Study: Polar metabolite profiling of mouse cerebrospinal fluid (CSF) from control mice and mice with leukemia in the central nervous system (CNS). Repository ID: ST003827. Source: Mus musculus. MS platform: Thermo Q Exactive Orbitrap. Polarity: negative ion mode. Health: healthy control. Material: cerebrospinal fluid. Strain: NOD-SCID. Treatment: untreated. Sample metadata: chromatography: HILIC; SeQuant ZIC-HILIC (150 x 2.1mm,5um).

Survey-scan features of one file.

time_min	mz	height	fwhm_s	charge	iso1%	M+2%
7.37	231.015	1.4e6	6	-	-	-
7.37	360.039	1.3e6	11	-	-	-
7.37	126.905	9.5e5	6	-	-	-
7.37	264.073	9.2e5	20	-	-	-
7.37	153.019	8.8e5	54	-	-	-
7.37	201.052	8.7e5	29	-	-	-
7.37	373.023	7.3e5	6	-	-	-
7.37	166.051	6.9e5	25	-	-	-
7.37	193.024	6.9e5	13	-	-	-
7.37	148.994	6.7e5	32	-	-	-
7.37	110.991	6.5e5	8	-	-	-
7.37	173.057	6.2e5	10	-	-	-
7.37	534.078	5.5e5	10	-	-	-
7.37	396.051	5.2e5	6	-	-	-
7.37	561.970	5.2e5	14	-	-	-
7.37	141.067	4.5e5	6	-	-	-
7.39	425.058	7.9e5	10	-	-	-
7.39	406.044	5.8e5	13	-	-	-
7.39	241.036	5.1e5	29	-	-	-
7.40	390.037	5.5e6	7	-	-	-
7.40	426.938	3.5e6	3	-	-	-
7.40	586.993	3.1e6	11	1	21	15
7.40	229.987	2.2e6	5	-	-	-
7.40	276.988	1.9e6	5	-	-	-
7.40	315.017	1.4e6	8	-	-	-
7.40	321.985	1.1e6	5	-	-	-
7.40	130.999	8.5e5	21	-	-	-
7.40	122.991	8.1e5	10	-	-	-
7.40	277.996	8.0e5	4	-	-	-
7.40	294.994	6.0e5	12	-	-	-
7.40	303.975	5.6e5	3	-	-	-
7.40	387.821	5.5e5	6	-	-	-
7.40	527.089	5.3e5	8	-	-	-
7.40	416.947	5.1e5	5	-	-	-
7.40	422.996	4.7e5	5	-	-	-
7.40	240.052	4.5e5	14	-	-	-
7.43	130.023	2.6e6	13	-	-	-
7.43	85.030	2.1e6	17	-	-	-
7.43	475.054	5.4e5	14	-	-	-
7.43	237.125	5.1e5	12	-	-	-
7.43	191.011	5.1e5	8	-	-	-
7.43	227.068	4.5e5	17	-	-	-
7.45	239.020	1.6e6	24	-	-	-
7.45	503.049	1.1e6	6	1	10	-
7.45	200.057	8.8e5	22	-	-	-
7.45	196.025	6.1e5	10	-	-	-
7.45	499.094	5.6e5	10	-	-	-
7.45	181.026	5.0e5	6	-	-	-
7.45	455.068	4.9e5	14	-	-	-
7.45	107.999	4.8e5	10	-	-	-
7.47	431.064	1.3e6	17	1	19	-
7.48	181.992	3.9e6	43	-	-	-
7.48	461.075	3.1e6	10	1	13	-
7.48	291.036	2.6e6	13	-	-	-
7.48	219.051	2.5e6	19	-	-	-
7.48	245.078	1.1e6	14	-	-	-
7.48	460.078	9.4e5	8	-	-	-
7.48	494.068	7.8e5	11	-	-	-
7.48	262.057	6.8e5	27	-	-	-
7.48	454.009	6.0e5	12	-	-	-
7.48	423.079	5.6e5	14	-	-	-
7.48	422.004	5.5e5	13	-	-	-
7.48	391.089	4.9e5	13	-	-	-
7.50	215.020	4.4e6	16	-	-	-
7.50	493.065	4.4e6	12	-	-	-
7.50	213.041	2.9e6	14	1	13	-
7.50	433.080	1.0e6	7	-	-	-
7.50	453.089	9.9e5	11	-	-	-
7.50	287.058	7.9e5	12	-	-	-
7.50	266.060	4.9e5	10	-	-	-
7.52	492.068	1.2e6	9	-	-	-
7.52	343.031	7.1e5	11	-	-	-
7.52	453.106	5.6e5	7	-	-	-
7.52	460.901	5.2e5	13	-	-	-
7.53	151.061	3.8e6	17	-	-	-
7.53	265.057	3.5e6	14	-	-	-
7.53	485.079	2.0e6	11	1	12	-
7.53	380.987	2.0e6	33	1	16	-
7.53	141.019	1.7e6	33	-	-	-
7.53	562.112	1.2e6	10	-	-	-
7.53	373.079	8.7e5	30	-	-	-
7.53	298.057	8.1e5	14	1	8	-
7.53	181.070	6.0e5	11	-	-	-
7.53	195.030	5.1e5	22	-	-	-
7.53	573.092	4.8e5	10	-	-	-
7.55	262.065	4.5e6	21	1	18	-
7.55	563.108	4.4e6	10	1	29	7
7.55	343.068	9.0e5	27	-	-	-
7.55	531.116	4.9e5	8	-	-	-
7.56	182.046	5.7e6	17	1	10	-
7.56	293.069	7.5e5	13	-	-	-
7.56	172.033	7.3e5	10	-	-	-
7.56	265.074	6.0e5	6	-	-	-
7.58	190.094	5.5e6	13	-	-	-
7.58	180.067	4.8e6	14	-	-	-
7.58	152.989	4.4e6	6	-	-	-
7.58	229.987	3.1e6	3	-	-	-
7.58	374.079	1.9e6	24	-	-	-
7.58	426.938	1.9e6	3	-	-	-
7.58	394.939	1.6e6	4	-	-	-
